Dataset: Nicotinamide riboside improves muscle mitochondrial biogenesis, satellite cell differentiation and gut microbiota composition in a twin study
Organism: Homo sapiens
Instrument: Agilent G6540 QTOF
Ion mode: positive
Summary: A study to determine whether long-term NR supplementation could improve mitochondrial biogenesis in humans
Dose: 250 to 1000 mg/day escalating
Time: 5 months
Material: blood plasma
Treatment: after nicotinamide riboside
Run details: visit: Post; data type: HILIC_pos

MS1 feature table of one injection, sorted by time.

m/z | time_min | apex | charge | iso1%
283.175 | 11.97 | 5.8e2 | - | -
133.076 | 11.98 | 6.5e2 | - | -
396.358 | 11.98 | 6.3e2 | - | -
288.252 | 11.98 | 5.2e2 | - | -
230.173 | 11.98 | 4.8e2 | - | -
344.227 | 11.98 | 4.7e2 | - | -
211.142 | 11.98 | 4.3e2 | - | -
689.522 | 11.98 | 4.0e2 | - | -
127.086 | 11.98 | 3.9e2 | - | -
123.055 | 11.99 | 4.9e2 | - | -
256.228 | 11.99 | 4.5e2 | - | -
182.984 | 12.00 | 5.8e2 | - | -
230.176 | 12.00 | 5.0e2 | - | -
327.201 | 12.00 | 4.8e2 | - | -
152.113 | 12.00 | 4.1e2 | - | -
157.132 | 12.01 | 7.8e2 | - | -
149.023 | 12.01 | 4.7e2 | - | -
150.075 | 12.01 | 4.4e2 | - | -
156.137 | 12.02 | 5.9e2 | - | -
240.198 | 12.02 | 5.8e2 | - | -
124.039 | 12.02 | 5.0e2 | - | -
235.131 | 12.02 | 4.9e2 | - | -
406.203 | 12.02 | 4.2e2 | - | -
251.185 | 12.03 | 6.2e2 | - | -
185.164 | 12.03 | 5.3e2 | - | -
170.127 | 12.03 | 4.5e2 | - | -
174.127 | 12.03 | 4.3e2 | - | -
321.315 | 12.03 | 4.0e2 | - | -
462.326 | 12.04 | 7.2e2 | - | -
178.159 | 12.04 | 7.1e2 | - | -
396.334 | 12.04 | 4.7e2 | - | -
226.122 | 12.04 | 4.5e2 | - | -
440.356 | 12.04 | 4.5e2 | - | -
202.179 | 12.04 | 3.9e2 | - | -
422.348 | 12.05 | 6.7e2 | - | -
440.382 | 12.05 | 5.8e2 | - | -
334.305 | 12.05 | 5.2e2 | - | -
453.397 | 12.06 | 1.1e3 | - | -
325.202 | 12.06 | 6.3e2 | - | -
508.547 | 12.06 | 4.1e2 | - | -
200.200 | 12.06 | 3.8e2 | - | -
337.326 | 12.07 | 8.4e2 | - | -
172.170 | 12.07 | 5.4e2 | - | -
294.207 | 12.07 | 4.6e2 | - | -
382.333 | 12.07 | 4.0e2 | - | -
251.155 | 12.08 | 8.2e2 | - | -
645.497 | 12.08 | 5.1e2 | - | -
138.103 | 12.08 | 4.9e2 | - | -
209.164 | 12.09 | 8.5e2 | - | -
352.320 | 12.09 | 6.2e2 | - | -
234.094 | 12.09 | 5.0e2 | - | -
496.339 | 12.09 | 4.4e2 | - | -
513.418 | 12.10 | 9.0e2 | 1 | 48
169.087 | 12.10 | 5.2e2 | - | -
298.045 | 12.10 | 5.0e2 | - | -
126.109 | 12.10 | 5.0e2 | - | -
167.118 | 12.10 | 4.9e2 | - | -
142.122 | 12.10 | 4.6e2 | - | -
178.124 | 12.10 | 4.2e2 | - | -
379.323 | 12.10 | 4.1e2 | - | -
396.328 | 12.10 | 4.1e2 | - | -
454.372 | 12.11 | 6.8e2 | - | -
89.060 | 12.11 | 6.6e2 | - | -
528.429 | 12.11 | 5.5e2 | - | -
104.958 | 12.11 | 4.6e2 | - | -
198.183 | 12.11 | 4.1e2 | - | -
111.055 | 12.11 | 4.0e2 | - | -
343.298 | 12.11 | 4.0e2 | - | -
114.065 | 12.12 | 7.9e2 | - | -
208.170 | 12.12 | 6.3e2 | - | -
297.244 | 12.12 | 5.5e2 | - | -
111.091 | 12.12 | 4.9e2 | - | -
234.098 | 12.12 | 4.4e2 | - | -
267.203 | 12.12 | 4.1e2 | - | -
572.460 | 12.12 | 3.9e2 | - | -
145.076 | 12.13 | 5.7e2 | - | -
225.192 | 12.13 | 5.1e2 | - | -
133.075 | 12.13 | 4.4e2 | - | -
385.353 | 12.14 | 7.0e2 | - | -
125.071 | 12.14 | 4.4e2 | - | -
147.056 | 12.14 | 4.1e2 | - | -
711.211 | 12.14 | 3.9e2 | - | -
496.341 | 12.15 | 5.2e2 | - | -
344.228 | 12.15 | 4.7e2 | - | -
280.239 | 12.16 | 6.4e2 | - | -
394.165 | 12.16 | 5.2e2 | - | -
611.500 | 12.16 | 4.3e2 | - | -
172.098 | 12.17 | 5.2e2 | - | -
369.347 | 12.17 | 4.1e2 | - | -
672.528 | 12.18 | 7.1e2 | - | -
440.377 | 12.18 | 6.4e2 | - | -
462.319 | 12.19 | 8.9e2 | - | -
281.245 | 12.19 | 4.3e2 | - | -
152.117 | 12.20 | 5.8e2 | - | -
183.102 | 12.20 | 4.9e2 | - | -
260.162 | 12.20 | 4.6e2 | - | -
216.159 | 12.20 | 4.2e2 | - | -
290.032 | 12.20 | 4.1e2 | - | -
169.089 | 12.20 | 3.9e2 | - | -
199.180 | 12.21 | 6.6e2 | - | -
227.210 | 12.21 | 6.0e2 | - | -
394.162 | 12.21 | 4.6e2 | - | -
224.128 | 12.22 | 7.6e2 | - | -
498.401 | 12.22 | 5.4e2 | - | -
258.212 | 12.22 | 4.0e2 | - | -
256.225 | 12.22 | 3.9e2 | - | -
356.077 | 12.23 | 6.5e2 | - | -
200.165 | 12.23 | 5.6e2 | - | -
147.054 | 12.23 | 5.4e2 | - | -
251.181 | 12.23 | 5.4e2 | - | -
520.334 | 12.23 | 4.5e2 | - | -
208.134 | 12.23 | 3.9e2 | - | -
484.412 | 12.23 | 3.8e2 | - | -
178.122 | 12.23 | 3.8e2 | - | -
266.221 | 12.24 | 8.1e2 | - | -
309.299 | 12.24 | 7.8e2 | - | -
163.130 | 12.24 | 4.9e2 | - | -
272.255 | 12.24 | 3.9e2 | - | -
144.138 | 12.25 | 4.5e2 | - | -
211.171 | 12.25 | 4.4e2 | - | -
341.356 | 12.25 | 3.9e2 | - | -
227.170 | 12.26 | 1.6e3 | - | -
166.122 | 12.26 | 4.5e2 | - | -
393.319 | 12.26 | 4.4e2 | - | -
251.188 | 12.26 | 4.0e2 | - | -
209.159 | 12.27 | 5.7e2 | - | -
437.370 | 12.27 | 3.9e2 | - | -
392.343 | 12.28 | 5.6e2 | - | -
199.183 | 12.28 | 4.5e2 | - | -
325.199 | 12.28 | 4.2e2 | - | -
280.237 | 12.29 | 4.9e2 | - | -
514.414 | 12.29 | 4.9e2 | - | -
288.253 | 12.29 | 4.3e2 | - | -
184.143 | 12.29 | 4.1e2 | - | -
252.207 | 12.30 | 4.0e2 | - | -
354.334 | 12.31 | 5.7e2 | - | -
746.556 | 12.31 | 5.1e2 | 1 | 63
453.347 | 12.31 | 4.1e2 | - | -
182.985 | 12.31 | 4.0e2 | - | -
672.520 | 12.33 | 6.8e2 | - | -
225.123 | 12.33 | 5.0e2 | - | -
197.129 | 12.33 | 4.8e2 | - | -
378.325 | 12.34 | 1.2e3 | - | -
213.143 | 12.34 | 7.7e2 | - | -
128.108 | 12.34 | 5.1e2 | - | -
366.321 | 12.34 | 3.8e2 | - | -
382.333 | 12.35 | 5.2e2 | - | -
199.179 | 12.35 | 3.9e2 | - | -
425.369 | 12.36 | 1.1e3 | - | -
406.202 | 12.36 | 5.3e2 | - | -
185.128 | 12.36 | 4.2e2 | - | -
428.376 | 12.36 | 4.1e2 | - | -
142.096 | 12.36 | 4.0e2 | - | -
510.399 | 12.37 | 4.4e2 | - | -
258.208 | 12.37 | 3.9e2 | - | -
542.430 | 12.38 | 4.3e2 | - | -
133.076 | 12.39 | 8.1e2 | - | -
397.339 | 12.39 | 5.5e2 | - | -
153.100 | 12.39 | 4.8e2 | - | -
309.295 | 12.39 | 4.3e2 | - | -
107.070 | 12.40 | 5.9e2 | - | -
256.173 | 12.40 | 5.7e2 | - | -
59.060 | 12.40 | 4.6e2 | - | -
408.331 | 12.42 | 6.7e2 | - | -
115.086 | 12.43 | 6.6e2 | - | -
356.316 | 12.43 | 5.9e2 | - | -
